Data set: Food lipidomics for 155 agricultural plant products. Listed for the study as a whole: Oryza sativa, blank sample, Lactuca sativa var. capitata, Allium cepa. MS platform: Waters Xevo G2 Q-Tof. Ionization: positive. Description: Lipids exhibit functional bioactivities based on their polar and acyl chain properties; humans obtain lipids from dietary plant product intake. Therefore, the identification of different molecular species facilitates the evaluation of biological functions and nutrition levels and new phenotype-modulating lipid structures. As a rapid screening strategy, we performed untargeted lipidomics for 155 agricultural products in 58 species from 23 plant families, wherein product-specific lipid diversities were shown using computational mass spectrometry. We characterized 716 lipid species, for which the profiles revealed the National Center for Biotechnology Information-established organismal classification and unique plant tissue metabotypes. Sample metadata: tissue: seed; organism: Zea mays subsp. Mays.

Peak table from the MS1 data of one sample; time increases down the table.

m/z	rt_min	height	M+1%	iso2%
318.1914	0.43	6.3e2	-	-
130.1584	0.43	9.3e2	-	-
283.1561	0.43	7.9e2	-	-
197.1543	0.43	7.5e2	-	-
177.1285	0.43	6.6e2	-	-
245.1472	0.43	6.3e2	-	-
215.1661	0.43	5.6e2	-	-
260.1515	0.44	1.6e3	-	-
187.0952	0.44	1.1e3	-	-
141.0906	0.44	9.8e2	-	-
253.1811	0.44	7.7e2	-	-
262.1649	0.44	9.8e2	-	-
115.0750	0.44	7.7e2	-	-
183.1418	0.44	6.4e2	-	-
349.2794	0.45	1.3e3	-	-
271.1540	0.45	9.1e2	-	-
215.1294	0.45	8.8e2	-	-
272.1503	0.45	6.4e2	-	-
235.1348	0.45	6.1e2	-	-
269.2065	0.45	9.2e2	-	-
127.0759	0.45	6.2e2	-	-
271.1884	0.45	5.8e2	-	-
177.0558	0.45	1.4e3	-	-
239.1271	0.45	1.3e3	-	-
223.0971	0.45	8.2e2	-	-
103.9590	0.45	7.9e2	-	-
269.2520	0.46	1.4e3	-	-
225.1546	0.46	7.0e2	-	-
304.1771	0.46	6.4e2	-	-
229.1991	0.46	1.2e3	-	-
246.1710	0.46	1.0e3	-	-
253.1437	0.46	8.6e2	-	-
251.1704	0.46	8.1e2	-	-
185.0788	0.46	8.1e2	-	-
207.1746	0.46	7.0e2	-	-
229.1019	0.46	5.5e2	-	-
213.1124	0.47	1.7e3	-	-
255.1604	0.47	1.4e3	-	-
237.1449	0.47	8.3e2	-	-
313.2391	0.47	1.1e3	-	-
